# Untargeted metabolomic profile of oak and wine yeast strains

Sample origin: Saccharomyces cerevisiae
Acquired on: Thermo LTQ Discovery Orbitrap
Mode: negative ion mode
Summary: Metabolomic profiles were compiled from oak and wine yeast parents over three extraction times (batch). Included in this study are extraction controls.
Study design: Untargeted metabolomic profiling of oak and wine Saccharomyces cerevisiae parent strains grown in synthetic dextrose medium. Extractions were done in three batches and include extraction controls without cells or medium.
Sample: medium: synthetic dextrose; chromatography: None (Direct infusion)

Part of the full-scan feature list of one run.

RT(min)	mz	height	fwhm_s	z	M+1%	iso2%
0.53	783.541	3.5e4	4	-	-	-
0.54	317.161	3.3e4	8	-	-	-
0.55	485.792	4.4e4	4	-	-	-
0.55	200.945	4.0e4	5	-	-	-
0.56	216.125	3.5e4	3	-	-	-
0.57	783.527	3.6e4	5	-	-	-
0.59	144.976	1.1e5	5	-	-	-
0.59	174.955	2.6e4	5	-	-	-
0.61	783.538	3.7e4	5	-	-	-
0.61	316.517	2.9e4	3	-	-	-
0.62	360.840	5.5e4	7	-	-	-
0.62	323.191	3.6e4	4	-	-	-
0.62	198.906	3.4e4	3	-	-	-
0.62	173.958	3.4e4	4	-	-	-
0.63	262.878	3.0e4	5	-	-	-
0.63	235.041	2.9e4	3	-	-	-
0.63	195.885	5.8e4	6	-	-	-
0.63	279.164	4.4e4	3	-	-	-
0.63	219.067	3.8e4	7	-	-	-
0.63	680.427	3.1e4	3	-	-	-
0.66	680.412	3.6e4	3	-	-	-
0.67	328.850	3.7e4	9	-	-	-
0.67	783.547	3.8e4	3	-	-	-
0.69	258.921	4.2e4	2	-	-	-
